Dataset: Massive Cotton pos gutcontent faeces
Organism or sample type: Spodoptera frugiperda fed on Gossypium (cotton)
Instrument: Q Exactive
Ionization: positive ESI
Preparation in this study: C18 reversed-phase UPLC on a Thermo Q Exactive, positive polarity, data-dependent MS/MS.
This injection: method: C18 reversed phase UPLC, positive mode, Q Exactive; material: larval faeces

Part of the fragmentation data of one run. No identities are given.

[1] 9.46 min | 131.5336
50.9128 ... 2; 78.9995 ... 22; 79.0184 ... 9; 88.0049 ... 100; 97.0101 ... 17; 99.0037 ... 2; 111.0205 ... 5; 115.9646 ... 12; 116.9723 ... 3; 122.0195 ... 11

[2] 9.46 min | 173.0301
80.9932 ... 2; 88.0142 ... 1; 89.9404 ... 2; 99.0038 ... 4; 104.0091 ... 8; 107.9508 ... 1; 108.9880 ... 1; 122.0196 ... 36; 128.9511 ... 2; 130.9665 ... 3; 131.9668 ... 2; 132.0038 ... 38; 145.0354 ... 2; 148.9774 ... 4; 149.9407 ... 1; 149.9786 ... 2; 150.0143 ... 100; 173.0303 ... 7

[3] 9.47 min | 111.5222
54.9658 ... 3; 56.9655 ... 4; 60.0450 ... 3; 70.0132 ... 3; 75.9231 ... 3; 78.9996 ... 20; 79.0184 ... 9; 79.9973 ... 22; 80.0349 ... 3; 82.9251 ... 2; 88.0049 ... 100; 89.0026 ... 65; 97.0101 ... 16; 97.0145 ... 2; 98.0077 ... 6

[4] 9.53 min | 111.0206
56.9655 ... 2; 60.0451 ... 2; 70.0134 ... 1; 77.9993 ... 1; 78.9996 ... 29; 79.0185 ... 5; 88.0048 ... 100; 97.0101 ... 14; 99.0691 ... 1; 106.9216 ... 1

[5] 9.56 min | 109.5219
65.9930 ... 3; 67.0550 ... 2; 68.9941 ... 2; 71.9409 ... 2; 72.9377 ... 2; 74.9983 ... 4; 77.0019 ... 2; 77.9994 ... 78; 86.0069 ... 3; 87.0046 ... 100; 89.0089 ... 2; 90.9482 ... 1; 96.0098 ... 1; 98.0140 ... 1

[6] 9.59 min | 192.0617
68.9827 ... 3; 82.0144 ... 7; 86.9934 ... 4; 96.9958 ... 2; 100.0249 ... 8; 110.0091 ... 29; 113.9641 ... 4; 118.9844 ... 3; 123.9644 ... 8; 128.0195 ... 100; 141.9589 ... 2; 146.0302 ... 10; 146.9808 ... 2; 151.0245 ... 3; 151.0353 ... 12; 166.9876 ... 2; 168.9401 ... 3; 169.0348 ... 6

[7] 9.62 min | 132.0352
65.0712 ... 2; 78.9996 ... 12; 79.0185 ... 10; 79.9973 ... 8; 88.0048 ... 100; 89.0026 ... 76; 91.0093 ... 3; 97.0101 ... 15; 98.0077 ... 15; 99.0038 ... 9; 100.0107 ... 3; 100.0144 ... 5; 111.0207 ... 10; 112.0183 ... 7; 115.9645 ... 17; 116.9721 ... 3; 117.9599 ... 7; 122.0195 ... 22

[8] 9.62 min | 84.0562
56.0502 ... 34; 80.1074 ... 5; 84.0563 ... 100

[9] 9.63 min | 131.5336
78.9996 ... 16; 79.0185 ... 6; 88.0048 ... 100; 93.0374 ... 2; 97.0101 ... 11; 98.0822 ... 2; 99.0037 ... 2; 111.0207 ... 3; 115.9644 ... 10; 122.0195 ... 7

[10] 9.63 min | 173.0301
80.9934 ... 2; 88.0143 ... 2; 89.9404 ... 2; 90.9406 ... 1; 99.0038 ... 5; 104.0091 ... 6; 107.9509 ... 2; 122.0196 ... 37; 128.9511 ... 2; 130.9666 ... 3; 131.9670 ... 2; 131.9705 ... 1; 132.0038 ... 36; 145.0354 ... 2; 148.9771 ... 4; 149.9797 ... 3; 150.0144 ... 100; 173.0302 ... 6

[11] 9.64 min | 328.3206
77.0061 ... 6; 78.0303 ... 7; 86.0968 ... 7; 95.0163 ... 8; 125.9040 ... 5; 235.8707 ... 7; 241.0271 ... 5; 245.8802 ... 5; 245.8941 ... 10; 263.8654 ... 9; 263.9050 ... 100; 281.9155 ... 13; 286.9212 ... 22

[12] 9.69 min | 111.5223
60.0449 ... 4; 78.9996 ... 36; 79.9973 ... 23; 88.0048 ... 100; 89.0025 ... 70; 97.0100 ... 8; 98.0076 ... 10

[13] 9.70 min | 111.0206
56.9655 ... 3; 57.9146 ... 1; 60.0451 ... 2; 63.9071 ... 1; 70.0132 ... 1; 74.9760 ... 1; 78.9995 ... 27; 88.0048 ... 100; 97.0100 ... 8

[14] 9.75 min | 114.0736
62.0245 ... 22; 71.0298 ... 100; 72.9377 ... 12; 73.0474 ... 18; 79.0548 ... 5; 81.9963 ... 16; 91.0013 ... 49; 91.0579 ... 21; 97.0846 ... 6

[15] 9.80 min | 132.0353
68.0335 ... 2; 78.9996 ... 12; 79.0184 ... 7; 79.9972 ... 9; 88.0048 ... 100; 89.0025 ... 63; 97.0100 ... 17; 98.0076 ... 9; 99.0036 ... 8; 100.0143 ... 3; 104.0091 ... 3; 111.0205 ... 8; 112.0182 ... 4; 115.9643 ... 10; 116.9721 ... 5; 117.9598 ... 6; 118.9671 ... 3; 122.0194 ... 19

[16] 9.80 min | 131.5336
68.1012 ... 2; 78.9996 ... 16; 79.0183 ... 3; 88.0048 ... 100; 97.0100 ... 7; 99.0035 ... 4; 100.0144 ... 3; 111.0206 ... 3; 115.9644 ... 11; 116.9724 ... 2; 122.0193 ... 8

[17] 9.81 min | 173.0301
80.9933 ... 2; 88.0143 ... 1; 89.9403 ... 2; 99.0037 ... 4; 104.0091 ... 7; 122.0195 ... 35; 128.9509 ... 3; 130.9665 ... 3; 131.9297 ... 1; 131.9665 ... 1; 131.9704 ... 1; 132.0038 ... 35; 145.0356 ... 2; 148.9771 ... 4; 149.9405 ... 2; 149.9786 ... 2; 150.0143 ... 100; 173.0302 ... 7

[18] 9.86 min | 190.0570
68.9828 ... 4; 82.0143 ... 7; 86.9933 ... 2; 96.9956 ... 4; 100.0249 ... 8; 105.0038 ... 2; 110.0090 ... 36; 118.9841 ... 2; 123.9647 ... 9; 128.0195 ... 100; 141.9588 ... 2; 146.0298 ... 14; 148.9774 ... 2; 150.0219 ... 3; 151.0247 ... 2; 151.0355 ... 10; 168.9397 ... 2; 169.0347 ... 8

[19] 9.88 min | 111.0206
56.9655 ... 4; 60.0450 ... 2; 76.9699 ... 1; 78.9996 ... 30; 88.0048 ... 100; 97.0100 ... 9; 98.9620 ... 2

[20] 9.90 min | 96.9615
69.0453 ... 100; 73.9394 ... 36

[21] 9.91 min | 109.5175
56.9149 ... 4; 78.9996 ... 26; 79.9971 ... 12; 84.9509 ... 4; 88.0048 ... 100; 89.0025 ... 66; 91.8795 ... 4; 97.0098 ... 5; 98.0075 ... 7

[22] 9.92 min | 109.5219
65.9930 ... 2; 67.0548 ... 3; 68.9941 ... 1; 72.9377 ... 3; 74.9982 ... 5; 77.0017 ... 1; 77.9994 ... 74; 86.0070 ... 3; 87.0046 ... 100; 89.0088 ... 2; 96.0098 ... 2; 98.0140 ... 1

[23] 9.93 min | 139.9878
56.9655 ... 3; 57.9355 ... 9; 69.9397 ... 3; 88.8809 ... 2; 98.0616 ... 3; 98.9618 ... 12; 98.9844 ... 4; 116.9722 ... 100; 126.9680 ... 4; 139.9877 ... 13

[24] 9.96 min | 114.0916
62.0245 ... 32; 66.9894 ... 4; 69.0707 ... 4; 71.0298 ... 86; 72.9378 ... 16; 73.0475 ... 18; 79.0740 ... 4; 81.9964 ... 27; 84.0917 ... 4; 85.9385 ... 4; 89.0881 ... 4; 91.0014 ... 34; 91.0579 ... 22; 114.0917 ... 100

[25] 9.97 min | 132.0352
70.9918 ... 3; 78.9996 ... 13; 79.0185 ... 6; 79.9972 ... 8; 88.0048 ... 100; 89.0025 ... 73; 97.0100 ... 14; 98.0078 ... 12; 99.0035 ... 3; 100.0144 ... 6; 111.0205 ... 7; 112.0184 ... 8; 115.9646 ... 12; 116.9718 ... 3; 117.9596 ... 9; 122.0196 ... 20

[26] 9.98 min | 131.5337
78.9996 ... 17; 79.0185 ... 7; 88.0048 ... 100; 93.0024 ... 2; 97.0100 ... 15; 102.9225 ... 2; 111.0205 ... 5; 115.9645 ... 15; 116.9722 ... 3; 122.0194 ... 4

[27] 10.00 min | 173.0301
80.9933 ... 2; 88.0143 ... 2; 89.9403 ... 2; 99.0036 ... 5; 104.0091 ... 7; 107.9510 ... 1; 122.0195 ... 38; 128.9514 ... 2; 130.9664 ... 3; 131.9705 ... 2; 132.0038 ... 36; 145.0354 ... 2; 148.9771 ... 4; 149.9780 ... 3; 150.0143 ... 100; 173.0303 ... 8

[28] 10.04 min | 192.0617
56.9496 ... 1; 59.9546 ... 1; 68.9828 ... 4; 82.0142 ... 7; 86.9932 ... 3; 96.9956 ... 4; 100.0249 ... 8; 110.0091 ... 29; 113.9640 ... 2; 118.9844 ... 2; 123.9645 ... 5; 128.0195 ... 100; 146.0301 ... 10; 148.9768 ... 2; 151.0247 ... 2; 151.0355 ... 13; 168.9400 ... 2; 169.0348 ... 6

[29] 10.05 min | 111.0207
56.9655 ... 2; 60.0449 ... 3; 70.0133 ... 1; 78.9996 ... 28; 79.0186 ... 4; 88.0049 ... 100; 97.0101 ... 9

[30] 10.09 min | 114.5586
58.0865 ... 4; 62.0245 ... 41; 63.0585 ... 3; 68.0855 ... 3; 69.0706 ... 7; 71.0298 ... 100; 73.0474 ... 11; 82.9947 ... 5; 83.0381 ... 4; 91.0013 ... 17; 91.0580 ... 9; 92.0001 ... 7

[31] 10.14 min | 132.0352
70.0133 ... 3; 78.9996 ... 12; 79.0185 ... 4; 79.9973 ... 13; 88.0048 ... 100; 89.0025 ... 86; 91.0091 ... 5; 97.0101 ... 16; 98.0076 ... 15; 99.0036 ... 6; 100.0143 ... 6; 109.0154 ... 2; 111.0205 ... 7; 112.0183 ... 4; 115.9644 ... 13; 117.9598 ... 7; 118.9674 ... 3; 122.0195 ... 14

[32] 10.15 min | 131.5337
77.0293 ... 2; 78.9996 ... 22; 79.0184 ... 9; 79.0605 ... 2; 80.9930 ... 2; 88.0048 ... 100; 97.0100 ... 11; 99.0034 ... 2; 100.0144 ... 2; 103.0195 ... 2; 111.0205 ... 7; 115.9642 ... 10; 116.9721 ... 4; 122.0193 ... 5

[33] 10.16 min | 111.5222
56.9655 ... 4; 60.0451 ... 2; 78.9996 ... 17; 79.0185 ... 4; 79.9973 ... 11; 80.0349 ... 2; 88.0048 ... 100; 89.0026 ... 64; 93.9296 ... 1; 97.0101 ... 12; 98.0077 ... 9

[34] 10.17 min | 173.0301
80.9933 ... 3; 88.0143 ... 1; 89.9404 ... 2; 90.9409 ... 1; 99.0038 ... 5; 104.0091 ... 6; 109.1015 ... 1; 122.0195 ... 36; 128.9511 ... 2; 130.9667 ... 4; 131.9300 ... 1; 131.9664 ... 1; 132.0038 ... 36; 145.0353 ... 1; 148.9772 ... 5; 149.9785 ... 3; 150.0143 ... 100; 173.0302 ... 8

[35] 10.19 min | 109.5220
65.9929 ... 2; 67.0549 ... 3; 68.9942 ... 3; 71.9251 ... 1; 72.9379 ... 2; 74.9982 ... 4; 77.0016 ... 2; 77.9994 ... 74; 86.0070 ... 4; 87.0047 ... 100; 89.0087 ... 5; 92.0022 ... 1; 96.0098 ... 2; 98.0140 ... 2; 102.9023 ... 1

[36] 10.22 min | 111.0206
56.9655 ... 2; 60.0452 ... 3; 78.9996 ... 35; 79.0184 ... 6; 88.0049 ... 100; 90.0743 ... 1; 93.0027 ... 2; 97.0101 ... 11

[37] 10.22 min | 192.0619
68.9829 ... 3; 72.0450 ... 3; 82.0143 ... 6; 86.9932 ... 4; 96.9956 ... 4; 100.0249 ... 8; 110.0091 ... 29; 113.9639 ... 3; 118.9840 ... 4; 123.9647 ... 10; 128.0195 ... 100; 146.0300 ... 10; 146.9806 ... 3; 151.0244 ... 2; 151.0356 ... 10; 166.9875 ... 2; 168.9399 ... 2; 169.0348 ... 6

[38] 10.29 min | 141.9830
59.9309 ... 11; 67.0254 ... 5; 97.0552 ... 4; 100.9570 ... 10; 113.9639 ... 6; 118.9676 ... 100; 130.8311 ... 4; 141.9832 ... 13

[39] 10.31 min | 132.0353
76.8886 ... 2; 78.9997 ... 18; 79.0185 ... 9; 79.9974 ... 12; 88.0048 ... 100; 89.0026 ... 80; 91.0092 ... 2; 97.0102 ... 19; 98.0077 ... 11; 99.0037 ... 7; 100.0143 ... 5; 104.0093 ... 2; 111.0204 ... 8; 112.0182 ... 7; 115.9646 ... 15; 116.9724 ... 4; 117.9596 ... 8; 122.0195 ... 13

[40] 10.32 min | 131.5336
78.9997 ... 30; 79.0184 ... 4; 88.0048 ... 100; 97.0100 ... 9; 104.0091 ... 2; 111.0205 ... 3; 115.9644 ... 15; 116.9721 ... 5; 122.0193 ... 7

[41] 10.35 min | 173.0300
80.9933 ... 2; 88.0142 ... 2; 89.9403 ... 3; 99.0038 ... 4; 104.0091 ... 7; 107.9508 ... 2; 122.0195 ... 37; 128.9509 ... 3; 130.9666 ... 3; 131.9665 ... 1; 131.9707 ... 1; 132.0037 ... 35; 145.0354 ... 2; 148.9774 ... 5; 149.9404 ... 1; 149.9807 ... 4; 150.0143 ... 100; 173.0302 ... 7

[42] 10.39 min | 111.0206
56.9654 ... 3; 69.9941 ... 2; 70.0130 ... 2; 70.0458 ... 1; 78.9996 ... 26; 88.0048 ... 100; 97.0100 ... 9

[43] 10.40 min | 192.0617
68.9829 ... 3; 82.0144 ... 7; 86.9933 ... 4; 96.9956 ... 3; 97.0496 ... 2; 100.0248 ... 5; 110.0091 ... 28; 110.9013 ... 2; 113.9639 ... 3; 123.9647 ... 7; 128.0195 ... 100; 134.1047 ... 2; 141.9590 ... 3; 146.0297 ... 12; 151.0244 ... 2; 151.0355 ... 12; 168.9404 ... 3; 169.0349 ... 6

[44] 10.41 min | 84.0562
56.0502 ... 40; 58.0887 ... 6; 72.0235 ... 5; 84.0562 ... 100

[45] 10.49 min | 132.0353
62.0332 ... 2; 78.9996 ... 14; 79.0185 ... 8; 79.9972 ... 8; 88.0048 ... 100; 89.0025 ... 77; 97.0101 ... 13; 98.0077 ... 12; 98.0109 ... 3; 99.0037 ... 8; 100.0144 ... 6; 111.0205 ... 6; 112.0184 ... 8; 115.9644 ... 16; 116.9721 ... 5; 117.9597 ... 4; 118.9673 ... 2; 122.0197 ... 12

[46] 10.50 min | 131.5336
78.9996 ... 17; 79.0186 ... 3; 88.0048 ... 100; 93.0027 ... 2; 97.0100 ... 12; 100.0145 ... 4; 111.0205 ... 4; 115.9646 ... 14; 116.9722 ... 5; 122.0193 ... 3

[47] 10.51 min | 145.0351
62.9297 ... 12; 75.0266 ... 3; 93.0372 ... 4; 103.9562 ... 11; 104.0090 ... 7; 121.9664 ... 91; 122.0195 ... 100; 130.0775 ... 3; 145.0354 ... 7

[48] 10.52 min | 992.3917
173.9610 ... 14; 215.9716 ... 14; 233.9823 ... 24; 234.9902 ... 12; 275.9927 ... 100; 277.0006 ... 94; 294.0034 ... 36; 295.0123 ... 9; 337.0218 ... 16; 343.1720 ... 31; 378.0248 ... 11; 385.1819 ... 11; 456.0562 ... 40; 487.2138 ... 9; 505.2259 ... 12; 564.2393 ... 9; 667.2773 ... 21; 726.2923 ... 32

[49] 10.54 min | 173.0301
80.9934 ... 2; 88.0143 ... 2; 89.9404 ... 3; 99.0038 ... 4; 104.0091 ... 7; 107.9506 ... 2; 122.0195 ... 39; 128.9510 ... 3; 130.9665 ... 4; 131.0856 ... 4; 131.9297 ... 1; 132.0038 ... 39; 145.0352 ... 2; 145.1011 ... 2; 148.9770 ... 5; 149.9794 ... 4; 150.0143 ... 100; 173.0303 ... 6

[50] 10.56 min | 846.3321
173.9610 ... 12; 197.9609 ... 8; 215.9715 ... 9; 233.9819 ... 23; 234.9901 ... 14; 275.9927 ... 86; 277.0003 ... 100; 294.0034 ... 35; 337.0210 ... 18; 343.1717 ... 23; 378.0239 ... 10; 379.0317 ... 8; 385.1823 ... 11; 397.0431 ... 8; 456.0559 ... 48; 505.2245 ... 9; 667.2764 ... 9; 726.2916 ... 22

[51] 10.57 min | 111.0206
56.9655 ... 3; 60.0127 ... 1; 60.0450 ... 2; 78.9996 ... 28; 79.0183 ... 5; 88.0048 ... 100; 97.0099 ... 11; 102.9931 ... 1

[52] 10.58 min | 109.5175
53.9097 ... 1; 56.9654 ... 3; 57.9356 ... 1; 60.0450 ... 2; 77.0173 ... 1; 78.9996 ... 18; 79.0184 ... 3; 79.9972 ... 12; 80.0348 ... 2; 88.0048 ... 100; 89.0025 ... 63; 89.0400 ... 2; 97.0101 ... 10; 98.0077 ... 10

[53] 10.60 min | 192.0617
68.9827 ... 5; 72.0450 ... 3; 82.0143 ... 6; 86.9933 ... 4; 96.9955 ... 4; 100.0247 ... 8; 110.0090 ... 34; 118.9843 ... 3; 123.9645 ... 9; 128.0194 ... 100; 146.0299 ... 12; 146.9802 ... 4; 150.0214 ... 2; 151.0352 ... 13; 166.9873 ... 2; 168.9399 ... 4; 168.9828 ... 3; 169.0345 ... 4

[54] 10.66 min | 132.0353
78.9996 ... 16; 79.0184 ... 5; 79.9973 ... 9; 88.0048 ... 100; 89.0025 ... 80; 91.0091 ... 3; 97.0101 ... 18; 98.0077 ... 14; 99.0037 ... 4; 100.0142 ... 6; 104.1408 ... 2; 111.0206 ... 10; 112.0183 ... 5; 115.9645 ... 13; 116.9719 ... 3; 117.9597 ... 9; 118.9678 ... 2; 122.0194 ... 8

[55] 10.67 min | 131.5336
54.9619 ... 2; 78.9996 ... 18; 79.0185 ... 7; 88.0048 ... 100; 97.0099 ... 12; 111.0208 ... 2; 115.9644 ... 9; 116.9721 ... 4; 122.0196 ... 3; 124.9855 ... 2

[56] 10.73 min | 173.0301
80.9932 ... 3; 89.9404 ... 4; 99.0036 ... 4; 104.0090 ... 7; 107.9508 ... 2; 109.1015 ... 2; 122.0195 ... 42; 128.9509 ... 4; 130.9667 ... 5; 131.9299 ... 2; 131.9669 ... 2; 131.9704 ... 2; 132.0037 ... 39; 145.0354 ... 2; 148.9772 ... 6; 149.9786 ... 3; 150.0143 ... 100; 173.0301 ... 8

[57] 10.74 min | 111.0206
50.0476 ... 1; 60.0450 ... 2; 69.9942 ... 1; 70.0133 ... 1; 77.9993 ... 2; 78.9996 ... 30; 88.0048 ... 100; 97.0100 ... 9; 108.9326 ... 1

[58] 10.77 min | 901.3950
201.0374 ... 9; 243.0483 ... 8; 245.0505 ... 7; 245.0628 ... 5; 287.0370 ... 4; 289.0537 ... 8; 363.0909 ... 10; 389.1062 ... 5; 405.1010 ... 8; 455.2646 ... 4; 635.3399 ... 72; 637.3557 ... 52; 653.3506 ... 9; 677.3503 ... 55; 679.3656 ... 31; 721.3404 ... 29; 857.4137 ... 29; 901.4037 ... 100

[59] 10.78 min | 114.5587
62.0245 ... 32; 68.0194 ... 5; 71.0298 ... 100; 73.0474 ... 12; 80.0350 ... 6; 81.9964 ... 8; 82.9948 ... 14; 90.8645 ... 6; 91.0013 ... 17; 91.0578 ... 9; 92.0001 ... 9; 94.0455 ... 6

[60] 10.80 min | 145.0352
57.9205 ... 2; 62.9298 ... 16; 67.9434 ... 2; 77.0867 ... 2; 77.9615 ... 3; 85.0291 ... 3; 93.0371 ... 3; 97.0082 ... 2; 103.9562 ... 8; 104.0091 ... 7; 109.0132 ... 3; 121.9664 ... 89; 122.0195 ... 100; 129.9087 ... 3; 140.0911 ... 2; 145.0354 ... 11

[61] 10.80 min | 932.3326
173.9608 ... 7; 199.9769 ... 5; 215.9717 ... 6; 233.9821 ... 12; 234.9897 ... 9; 275.9927 ... 100; 277.0005 ... 57; 287.9925 ... 8; 294.0033 ... 13; 295.0108 ... 6; 319.9821 ... 17; 337.0215 ... 9; 343.1710 ... 12; 361.9922 ... 5; 456.0558 ... 23; 505.2259 ... 5; 667.2759 ... 10; 726.2872 ... 9

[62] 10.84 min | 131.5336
51.9408 ... 2; 69.9943 ... 6; 78.9996 ... 19; 79.0184 ... 6; 88.0048 ... 100; 97.0100 ... 9; 100.0144 ... 3; 111.0205 ... 7; 115.0297 ... 2; 115.0343 ... 2; 115.9644 ... 13

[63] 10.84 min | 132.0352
54.0676 ... 2; 78.9995 ... 14; 79.0185 ... 5; 79.9973 ... 7; 88.0048 ... 100; 89.0025 ... 72; 91.0092 ... 4; 97.0101 ... 19; 98.0078 ... 14; 100.0144 ... 3; 111.0206 ... 8; 112.0182 ... 7; 115.9644 ... 12; 116.9723 ... 3; 117.9599 ... 8; 122.0195 ... 9

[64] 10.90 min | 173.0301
59.0498 ... 2; 80.9934 ... 2; 88.0143 ... 2; 89.9405 ... 3; 99.0038 ... 5; 104.0091 ... 7; 109.1016 ... 2; 122.0195 ... 35; 128.9509 ... 3; 130.9666 ... 4; 132.0038 ... 38; 145.0354 ... 3; 146.9613 ... 2; 148.9773 ... 6; 149.9404 ... 2; 149.9785 ... 4; 150.0143 ... 100; 173.0302 ... 8

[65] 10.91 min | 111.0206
56.9655 ... 3; 69.9943 ... 2; 78.9995 ... 30; 88.0048 ... 100; 97.0100 ... 10

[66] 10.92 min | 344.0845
82.0843 ... 2; 83.0497 ... 3; 165.9727 ... 2; 166.9458 ... 11; 176.9303 ... 5; 180.9247 ... 2; 184.9561 ... 2; 191.9770 ... 2; 194.9407 ... 100; 205.9693 ... 3; 212.9511 ... 32; 217.9566 ... 70; 227.9393 ... 3; 235.9674 ... 14; 258.9830 ... 5; 265.0187 ... 5; 280.0426 ... 3; 283.0289 ... 4

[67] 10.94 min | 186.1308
61.0111 ... 42; 62.9905 ... 5; 75.0267 ... 17; 77.0060 ... 4; 79.0216 ... 22; 84.9604 ... 5; 93.0371 ... 19; 95.0163 ... 8; 107.0526 ... 10; 116.9676 ... 5; 117.9799 ... 7; 118.9832 ... 7; 121.0684 ... 3; 127.0938 ... 13; 143.9807 ... 4; 145.1044 ... 28; 163.1150 ... 100; 186.1308 ... 8

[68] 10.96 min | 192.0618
68.9830 ... 3; 82.0143 ... 8; 86.9933 ... 4; 96.9958 ... 4; 100.0247 ... 7; 105.0037 ... 2; 109.0650 ... 2; 110.0091 ... 28; 113.9640 ... 2; 118.9841 ... 3; 123.9646 ... 7; 128.0195 ... 100; 146.0299 ... 11; 151.0243 ... 2; 151.0354 ... 15; 151.0419 ... 2; 166.9872 ... 2; 169.0346 ... 4

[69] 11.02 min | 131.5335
64.9651 ... 2; 78.9996 ... 19; 79.0184 ... 5; 88.0048 ... 100; 97.0100 ... 13; 97.9057 ... 2; 100.0141 ... 3; 111.0206 ... 5; 115.9642 ... 12; 116.9719 ... 3

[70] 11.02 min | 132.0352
78.9996 ... 13; 79.0185 ... 4; 79.9973 ... 10; 88.0048 ... 100; 89.0025 ... 66; 91.0092 ... 4; 97.0100 ... 14; 98.0076 ... 11; 99.0036 ... 3; 100.0144 ... 5; 100.0603 ... 2; 109.0200 ... 2; 111.0206 ... 5; 112.0183 ... 7; 115.9644 ... 13; 116.9723 ... 4; 117.9598 ... 9; 122.0196 ... 6

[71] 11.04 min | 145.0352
61.9537 ... 3; 62.9298 ... 12; 71.9946 ... 2; 93.0372 ... 4; 97.0081 ... 4; 103.9560 ... 12; 104.0089 ... 8; 121.9664 ... 100; 122.0195 ... 82; 128.8997 ... 3; 145.0353 ... 8

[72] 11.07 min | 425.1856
55.9351 ... 8; 71.9301 ... 7; 73.9457 ... 7; 129.9714 ... 7; 140.0329 ... 7; 165.9714 ... 17; 210.0340 ... 14; 220.0555 ... 8; 222.0340 ... 14; 227.0366 ... 7; 238.0648 ... 8; 240.0445 ... 12; 245.0472 ... 18; 266.0593 ... 100; 284.0701 ... 78; 307.0858 ... 12; 383.9973 ... 6; 384.1680 ... 10

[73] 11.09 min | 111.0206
56.9654 ... 2; 69.9943 ... 2; 78.9996 ... 26; 79.0185 ... 3; 88.0048 ... 100; 93.0029 ... 2; 93.1302 ... 1; 97.0099 ... 12; 108.0800 ... 1

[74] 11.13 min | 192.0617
68.9829 ... 2; 72.0450 ... 2; 82.0144 ... 5; 86.9933 ... 4; 96.9956 ... 4; 100.0248 ... 7; 105.0036 ... 2; 110.0091 ... 30; 118.9842 ... 2; 123.9645 ... 6; 128.0195 ... 100; 141.9588 ... 2; 146.0301 ... 11; 146.9805 ... 3; 151.0353 ... 14; 168.9401 ... 2; 168.9980 ... 2; 169.0347 ... 6
